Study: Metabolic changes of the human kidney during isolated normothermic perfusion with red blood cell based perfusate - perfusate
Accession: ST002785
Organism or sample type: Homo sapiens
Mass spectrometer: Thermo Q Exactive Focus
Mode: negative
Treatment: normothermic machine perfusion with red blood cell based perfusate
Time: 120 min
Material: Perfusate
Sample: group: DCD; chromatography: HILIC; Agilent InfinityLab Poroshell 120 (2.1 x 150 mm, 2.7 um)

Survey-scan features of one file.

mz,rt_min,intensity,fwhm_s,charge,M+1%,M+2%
356.890,12.38,1.2e5,7,-,-,-
474.896,12.38,1.1e5,3,-,-,-
117.019,12.38,1.0e5,25,-,-,-
204.913,12.38,1.0e5,6,-,-,-
466.058,12.38,9.1e4,5,-,-,-
378.916,12.38,7.6e4,7,-,-,-
224.096,12.38,7.0e4,13,-,-,-
418.974,12.38,5.7e4,6,-,-,-
173.071,12.38,4.7e4,4,-,-,-
612.818,12.38,3.1e4,2,-,-,-
630.785,12.38,1.2e5,6,-,-,-
454.822,12.38,9.9e4,4,-,-,-
260.998,12.38,6.9e4,8,-,-,-
279.990,12.38,6.2e4,6,-,-,-
168.980,12.38,6.1e4,8,-,-,-
681.968,12.38,4.4e4,6,-,-,-
327.839,12.38,3.7e4,4,-,-,-
548.062,12.39,4.6e4,5,-,-,-
346.938,12.39,3.3e4,3,-,-,-
302.947,12.39,1.5e5,6,-,-,-
652.767,12.39,1.1e5,6,-,-,-
370.060,12.39,9.7e4,10,-,-,-
322.994,12.39,9.1e4,10,-,-,-
198.981,12.39,5.8e4,7,-,-,-
340.858,12.39,5.2e4,6,-,-,-
390.063,12.39,5.1e4,6,-,-,-
496.877,12.39,4.6e4,4,-,-,-
254.897,12.39,4.6e4,5,-,-,-
244.905,12.39,3.4e4,2,-,-,-
424.853,12.40,1.2e5,5,-,-,-
286.916,12.40,9.2e4,5,-,-,-
400.880,12.40,8.4e4,6,-,-,-
314.890,12.40,6.6e4,3,-,-,-
486.021,12.40,4.5e4,4,-,-,-
113.024,12.40,4.2e4,3,-,-,-
244.962,12.40,3.5e4,3,-,-,-
592.830,12.40,2.1e5,9,-,-,-
140.979,12.40,1.1e5,8,-,-,-
384.950,12.41,9.3e4,9,-,-,-
318.895,12.41,7.0e4,5,-,-,-
422.862,12.41,6.4e4,3,-,-,-
184.994,12.41,4.7e4,9,-,-,-
418.893,12.41,4.5e4,3,-,-,-
395.888,12.42,1.2e5,10,-,-,-
596.846,12.42,1.1e5,9,-,-,-
139.804,12.42,6.6e4,5,-,-,-
232.915,12.42,6.5e4,8,-,-,-
280.984,12.42,6.2e4,7,-,-,-
377.921,12.42,5.5e4,10,-,-,-
452.064,12.42,4.4e4,4,-,-,-
293.926,12.42,4.1e4,7,-,-,-
322.000,12.43,1.2e5,8,-,-,-
396.888,12.43,1.1e5,9,-,-,-
141.051,12.43,1.0e5,4,-,-,-
536.825,12.43,9.9e4,8,-,-,-
420.882,12.43,9.6e4,5,-,-,-
618.827,12.43,7.3e4,9,-,-,-
174.908,12.43,5.8e4,3,-,-,-
396.911,12.43,3.9e4,2,-,-,-
82.003,12.43,1.4e5,6,-,-,-
466.953,12.43,6.6e4,4,-,-,-
237.036,12.43,6.6e4,4,-,-,-
317.976,12.43,6.0e4,5,-,-,-
480.904,12.44,2.1e5,12,-,-,-
178.928,12.44,1.2e5,22,-,-,-
508.964,12.44,1.0e5,9,-,-,-
343.820,12.44,5.4e4,12,-,-,-
129.092,12.44,5.1e4,3,-,-,-
336.890,12.44,4.4e4,4,-,-,-
157.087,12.44,1.3e5,23,-,-,-
404.003,12.44,6.8e4,8,-,-,-
700.829,12.44,5.4e4,2,-,-,-
141.904,12.44,5.2e4,3,-,-,-
364.903,12.44,4.0e4,2,-,-,-
111.020,12.44,3.5e4,3,-,-,-
159.077,12.45,1.1e5,12,-,-,-
502.885,12.45,6.2e4,10,-,-,-
140.138,12.45,5.2e4,4,-,-,-
258.964,12.45,1.7e5,33,-,-,-
194.410,12.45,7.4e4,5,-,-,-
368.910,12.45,7.3e4,17,-,-,-
734.770,12.45,4.7e4,3,-,-,-
222.930,12.46,6.3e4,4,-,-,-
98.980,12.46,4.1e4,4,-,-,-
614.812,12.46,2.2e5,9,-,-,-
442.992,12.46,1.7e5,13,-,-,-
132.868,12.46,8.0e4,15,-,-,-
137.036,12.46,6.0e4,7,-,-,-
279.067,12.46,5.8e4,3,-,-,-
280.968,12.46,4.6e4,3,-,-,-
311.086,12.46,4.6e4,7,-,-,-
272.063,12.46,4.0e4,3,-,-,-
301.927,12.47,1.5e5,24,-,-,-
197.013,12.47,1.1e5,10,-,-,-
392.937,12.47,7.3e4,3,-,-,-
380.877,12.47,6.0e4,3,-,-,-
511.109,12.47,4.8e4,4,-,-,-
562.906,12.47,1.6e5,4,-,-,-
430.098,12.47,1.1e5,14,-,-,-
460.830,12.47,8.6e4,11,-,-,-
400.880,12.47,6.1e4,4,-,-,-
119.070,12.47,6.0e4,32,-,-,-
242.944,12.48,2.2e5,19,-,-,-
82.003,12.48,1.9e5,2,-,-,-
485.003,12.48,1.5e5,10,-,-,-
302.928,12.48,9.8e4,5,-,-,-
418.870,12.48,9.5e4,19,-,-,-
223.110,12.48,7.3e4,7,-,-,-
293.176,12.48,7.3e4,3,-,-,-
181.071,12.48,6.0e4,6,-,-,-
581.876,12.48,4.9e4,2,-,-,-
636.793,12.48,2.4e5,15,-,-,-
426.961,12.48,2.1e5,8,-,-,-
566.027,12.48,1.8e5,14,-,-,-
465.933,12.48,1.7e5,15,-,-,-
427.857,12.48,1.6e5,5,-,-,-
540.925,12.48,1.3e5,3,-,-,-
196.864,12.48,1.1e5,4,-,-,-
286.908,12.48,1.0e5,25,-,-,-
718.794,12.48,9.4e4,15,-,-,-
369.980,12.48,8.7e4,7,-,-,-
590.967,12.48,6.8e4,4,-,-,-
455.013,12.48,5.9e4,4,-,-,-
592.109,12.48,4.7e4,2,-,-,-
221.104,12.48,4.6e4,3,-,-,-
178.972,12.49,2.3e5,31,-,-,-
684.856,12.49,1.8e5,10,-,-,-
144.024,12.49,1.7e5,21,-,-,-
383.930,12.49,1.5e5,16,-,-,-
522.830,12.49,1.0e5,25,-,-,-
500.875,12.49,8.2e4,6,-,-,-
399.896,12.49,8.1e4,3,-,-,-
386.885,12.49,8.0e4,9,-,-,-
644.907,12.49,7.6e4,12,-,-,-
436.928,12.49,7.4e4,4,-,-,-
76.979,12.49,7.0e4,3,-,-,-
224.165,12.49,6.7e4,6,-,-,-
456.965,12.50,1.2e5,8,-,-,-
542.833,12.50,1.2e5,3,-,-,-
138.020,12.50,8.2e4,20,-,-,-
478.841,12.50,8.0e4,4,-,-,-
222.930,12.50,7.9e4,6,-,-,-
419.928,12.50,7.1e4,5,-,-,-
466.908,12.50,6.0e4,4,-,-,-
245.015,12.50,5.0e4,2,-,-,-
306.902,12.50,2.2e5,8,-,-,-
512.854,12.50,1.5e5,30,-,-,-
244.962,12.50,6.4e4,4,-,-,-
304.881,12.50,3.8e4,3,-,-,-
362.948,12.51,1.8e5,16,-,-,-
440.898,12.51,1.2e5,9,-,-,-
525.954,12.51,1.2e5,9,-,-,-
282.957,12.51,8.8e4,19,-,-,-
137.036,12.51,8.2e4,5,-,-,-
390.063,12.51,6.2e4,4,-,-,-
97.026,12.51,5.8e4,9,-,-,-
567.006,12.51,5.8e4,8,-,-,-
405.899,12.51,5.5e4,4,-,-,-
505.931,12.51,1.1e5,12,-,-,-
354.892,12.51,5.4e4,12,-,-,-
205.974,12.51,5.4e4,3,-,-,-
129.092,12.51,5.1e4,3,-,-,-
114.934,12.52,2.1e5,6,-,-,-
570.893,12.52,2.1e5,3,-,-,-
248.997,12.52,1.9e5,19,-,-,-
113.993,12.52,6.0e4,5,-,-,-
389.030,12.52,1.6e5,7,-,-,-
407.948,12.52,1.3e5,15,-,-,-
123.056,12.52,7.8e4,54,-,-,-
157.005,12.52,7.3e4,3,-,-,-
244.981,12.52,4.6e4,2,-,-,-
144.000,12.53,1.1e5,25,-,-,-
197.012,12.53,1.0e5,18,-,-,-
90.028,12.53,6.5e4,19,-,-,-
134.048,12.53,6.2e4,2,-,-,-
662.874,12.53,2.3e5,12,-,-,-
633.034,12.53,1.8e5,7,-,-,-
451.087,12.53,1.3e5,28,-,-,-
652.896,12.53,1.3e5,10,-,-,-
396.911,12.53,6.3e4,5,-,-,-
92.034,12.54,2.3e5,31,-,-,-
606.953,12.54,2.0e5,13,-,-,-
171.986,12.54,1.5e5,9,-,-,-
462.880,12.54,1.3e5,5,-,-,-
434.919,12.54,1.3e5,7,-,-,-
96.977,12.54,1.0e5,11,-,-,-
575.997,12.54,1.0e5,11,-,-,-
356.918,12.54,9.9e4,14,-,-,-
167.057,12.54,8.8e4,3,-,-,-
279.066,12.54,5.6e4,5,-,-,-
373.010,12.54,2.5e5,10,-,-,-
95.980,12.54,1.9e5,13,-,-,-
451.889,12.54,1.8e5,6,-,-,-
494.969,12.54,1.2e5,12,-,-,-
123.026,12.54,1.1e5,8,-,-,-
630.913,12.54,1.0e5,14,-,-,-
88.012,12.54,6.4e4,3,-,-,-
337.236,12.54,5.9e4,3,-,-,-
635.014,12.54,5.8e4,3,-,-,-
96.976,12.55,2.6e5,11,-,-,-
